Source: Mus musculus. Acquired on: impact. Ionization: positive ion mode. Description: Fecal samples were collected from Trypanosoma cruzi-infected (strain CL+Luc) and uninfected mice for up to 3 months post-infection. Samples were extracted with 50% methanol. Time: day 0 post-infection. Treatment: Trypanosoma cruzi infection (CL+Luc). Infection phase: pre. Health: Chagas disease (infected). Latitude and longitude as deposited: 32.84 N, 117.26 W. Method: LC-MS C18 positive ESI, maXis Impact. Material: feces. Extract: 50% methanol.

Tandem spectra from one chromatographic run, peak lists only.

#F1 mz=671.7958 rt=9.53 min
pico 87.0513 intens. 30.8
pico 115.0812 intens. 18.3
pico 117.0976 intens. 51.5
pico 157.1290 intens. 27.3
pico 175.1378 intens. 34.4
pico 186.1277 intens. 18.9
pico 233.1786 intens. 21.9
pico 313.2026 intens. 21.2
pico 380.2512 intens. 19.1
pico 389.2518 intens. 29.8
pico 447.2944 intens. 36.2
pico 479.2766 intens. 18.6
pico 482.3205 intens. 18.8
pico 483.3174 intens. 20.5
pico 505.3341 intens. 33.6
pico 525.3545 intens. 25.5
pico 563.3716 intens. 24.6
pico 668.4457 intens. 29.7
pico 668.7755 intens. 35.9
pico 669.1086 intens. 26.5
pico 669.4399 intens. 100.0
pico 669.9305 intens. 50.5

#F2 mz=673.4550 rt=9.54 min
pico 87.0511 intens. 7.5
pico 99.0878 intens. 9.1
pico 115.0818 intens. 9.8
pico 117.0970 intens. 22.9
pico 133.0913 intens. 7.4
pico 157.1260 intens. 10.3
pico 175.1374 intens. 17.5
pico 177.1176 intens. 6.3
pico 233.1786 intens. 8.2
pico 349.1833 intens. 5.6
pico 371.2407 intens. 5.9
pico 389.2525 intens. 12.5
pico 431.2852 intens. 5.6
pico 447.2918 intens. 18.5
pico 505.3352 intens. 13.4
pico 563.3748 intens. 16.4
pico 581.3539 intens. 6.2
pico 621.4158 intens. 9.2
pico 651.4312 intens. 6.8
pico 669.9327 intens. 9.0
pico 670.4478 intens. 8.4
pico 673.4489 intens. 100.0

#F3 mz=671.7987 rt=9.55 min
pico 87.0509 intens. 24.4
pico 89.0666 intens. 25.0
pico 99.0866 intens. 40.2
pico 117.0974 intens. 85.1
pico 133.0907 intens. 34.5
pico 157.1275 intens. 37.5
pico 175.1373 intens. 52.1
pico 177.1193 intens. 25.3
pico 233.1775 intens. 28.0
pico 389.2514 intens. 40.5
pico 418.2627 intens. 23.9
pico 447.2926 intens. 52.3
pico 505.3333 intens. 46.3
pico 563.3749 intens. 39.1
pico 581.3516 intens. 26.4
pico 621.4230 intens. 35.5
pico 639.3978 intens. 23.3
pico 668.4432 intens. 68.4
pico 668.7773 intens. 69.7
pico 669.1157 intens. 52.8
pico 669.4339 intens. 100.0
pico 669.9325 intens. 56.2

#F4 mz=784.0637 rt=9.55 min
pico 115.0814 intens. 19.8
pico 117.0966 intens. 60.6
pico 157.1273 intens. 27.6
pico 175.1368 intens. 49.7
pico 186.1295 intens. 37.9
pico 215.1515 intens. 21.9
pico 233.1787 intens. 31.8
pico 389.2543 intens. 31.0
pico 409.2687 intens. 20.4
pico 447.2957 intens. 48.1
pico 505.3345 intens. 54.8
pico 563.3769 intens. 34.7
pico 621.4182 intens. 41.6
pico 679.4592 intens. 40.9
pico 737.4999 intens. 31.0
pico 764.1974 intens. 41.4
pico 764.5299 intens. 39.9
pico 764.8700 intens. 21.1
pico 780.8517 intens. 87.1
pico 781.1860 intens. 100.0
pico 781.5193 intens. 84.1
pico 781.8490 intens. 37.5

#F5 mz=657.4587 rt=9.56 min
pico 99.0875 intens. 31.9
pico 115.0800 intens. 35.3
pico 117.0974 intens. 100.0
pico 133.0914 intens. 64.0
pico 157.1274 intens. 47.0
pico 175.1375 intens. 60.3
pico 177.1175 intens. 31.9
pico 233.1807 intens. 28.3
pico 313.2001 intens. 27.0
pico 347.2089 intens. 24.6
pico 371.2461 intens. 26.0
pico 389.2544 intens. 42.1
pico 419.2665 intens. 25.1
pico 447.2946 intens. 90.3
pico 505.3412 intens. 40.9
pico 563.3774 intens. 41.6
pico 621.4141 intens. 30.9
pico 653.4126 intens. 27.7
pico 654.1041 intens. 52.9
pico 654.4335 intens. 67.4
pico 654.7729 intens. 32.0
pico 655.1061 intens. 25.1

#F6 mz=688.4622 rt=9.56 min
pico 87.0521 intens. 8.0
pico 117.0965 intens. 16.6
pico 133.0924 intens. 8.4
pico 157.1289 intens. 6.2
pico 166.0941 intens. 6.4
pico 175.1385 intens. 9.6
pico 389.2556 intens. 9.2
pico 393.2117 intens. 8.1
pico 440.2668 intens. 7.5
pico 447.2952 intens. 13.3
pico 498.3132 intens. 7.0
pico 505.3315 intens. 6.8
pico 563.3792 intens. 7.8
pico 621.4200 intens. 10.3
pico 625.3751 intens. 6.3
pico 679.4613 intens. 11.3
pico 684.9626 intens. 20.0
pico 685.2137 intens. 25.9
pico 685.4670 intens. 38.5
pico 685.7134 intens. 14.9
pico 685.9680 intens. 8.2
pico 688.4600 intens. 100.0

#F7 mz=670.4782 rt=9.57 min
pico 115.0807 intens. 18.9
pico 117.0964 intens. 35.4
pico 133.0917 intens. 23.8
pico 157.1264 intens. 24.6
pico 175.1373 intens. 41.8
pico 233.1802 intens. 17.1
pico 313.2002 intens. 17.0
pico 331.2140 intens. 16.1
pico 349.1873 intens. 29.2
pico 389.2553 intens. 24.1
pico 409.2698 intens. 19.0
pico 425.2673 intens. 16.3
pico 438.2893 intens. 16.3
pico 447.2970 intens. 31.5
pico 505.3368 intens. 33.3
pico 563.3685 intens. 37.5
pico 621.4161 intens. 25.9
pico 639.3898 intens. 17.9
pico 667.7527 intens. 17.4
pico 668.1029 intens. 89.8
pico 668.4398 intens. 100.0
pico 668.7739 intens. 62.3

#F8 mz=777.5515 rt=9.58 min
pico 87.0507 intens. 41.6
pico 99.0875 intens. 38.7
pico 115.0810 intens. 52.5
pico 117.0965 intens. 100.0
pico 157.1096 intens. 36.1
pico 157.1274 intens. 62.0
pico 175.1387 intens. 85.6
pico 233.1785 intens. 58.2
pico 389.2567 intens. 71.7
pico 438.2879 intens. 39.8
pico 447.2971 intens. 56.1
pico 467.3133 intens. 54.5
pico 496.3327 intens. 40.0
pico 505.3363 intens. 55.1
pico 525.3512 intens. 38.1
pico 563.3763 intens. 49.9
pico 621.4222 intens. 53.4
pico 679.4614 intens. 50.0
pico 737.4989 intens. 46.5
pico 751.8303 intens. 40.6
pico 775.5021 intens. 65.7
pico 775.8383 intens. 77.9

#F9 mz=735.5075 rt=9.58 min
pico 87.0512 intens. 24.2
pico 99.0876 intens. 37.6
pico 115.0812 intens. 20.0
pico 117.0973 intens. 87.8
pico 133.0917 intens. 47.2
pico 157.1282 intens. 34.7
pico 175.1383 intens. 61.2
pico 177.1182 intens. 20.9
pico 233.1810 intens. 29.2
pico 447.2912 intens. 18.5
pico 449.2740 intens. 18.0
pico 505.3339 intens. 18.0
pico 731.8077 intens. 34.2
pico 732.0056 intens. 21.8
pico 732.1493 intens. 53.1
pico 732.2501 intens. 20.4
pico 732.4879 intens. 100.0
pico 732.7449 intens. 67.1
pico 732.8135 intens. 34.2
pico 732.9967 intens. 47.6
pico 733.2473 intens. 38.7
pico 733.4791 intens. 23.0

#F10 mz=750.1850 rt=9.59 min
pico 87.0507 intens. 50.9
pico 99.0874 intens. 45.0
pico 108.0920 intens. 51.1
pico 115.0807 intens. 42.5
pico 117.0973 intens. 95.8
pico 133.0924 intens. 28.4
pico 157.1281 intens. 47.7
pico 166.1324 intens. 21.1
pico 175.1394 intens. 100.0
pico 177.1169 intens. 21.3
pico 215.1480 intens. 22.7
pico 233.1790 intens. 37.5
pico 447.2940 intens. 43.3
pico 505.3361 intens. 40.7
pico 563.3799 intens. 34.9
pico 621.4182 intens. 39.8
pico 697.4525 intens. 20.2
pico 737.5074 intens. 28.0
pico 746.4828 intens. 54.5
pico 746.8240 intens. 67.4
pico 747.1636 intens. 39.7
pico 747.4939 intens. 31.2

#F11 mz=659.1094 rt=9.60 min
pico 87.0516 intens. 4.4
pico 99.0871 intens. 6.4
pico 115.0814 intens. 5.9
pico 117.0969 intens. 12.4
pico 133.0913 intens. 6.3
pico 157.1096 intens. 3.8
pico 157.1260 intens. 4.8
pico 175.1395 intens. 7.6
pico 233.1780 intens. 4.4
pico 331.2106 intens. 4.1
pico 389.2556 intens. 7.7
pico 409.2693 intens. 4.1
pico 421.2476 intens. 5.9
pico 447.2946 intens. 12.1
pico 505.3366 intens. 8.5
pico 512.3277 intens. 4.4
pico 563.3741 intens. 7.9
pico 595.3657 intens. 4.6
pico 621.4232 intens. 9.2
pico 622.4259 intens. 3.9
pico 653.4147 intens. 5.6
pico 659.1085 intens. 100.0

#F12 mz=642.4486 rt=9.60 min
pico 87.0515 intens. 35.3
pico 89.0668 intens. 32.8
pico 99.0867 intens. 30.6
pico 117.0958 intens. 52.1
pico 133.0914 intens. 51.0
pico 157.1278 intens. 72.8
pico 175.1378 intens. 62.7
pico 389.2506 intens. 55.6
pico 447.2963 intens. 44.3
pico 461.2904 intens. 29.1
pico 505.3352 intens. 60.4
pico 551.3455 intens. 27.0
pico 563.3796 intens. 41.1
pico 609.3798 intens. 41.7
pico 621.4171 intens. 35.0
pico 623.4212 intens. 29.3
pico 639.1673 intens. 42.7
pico 639.4246 intens. 100.0
pico 639.7551 intens. 67.8
pico 640.0997 intens. 35.5
pico 640.4137 intens. 98.8
pico 640.9189 intens. 65.5
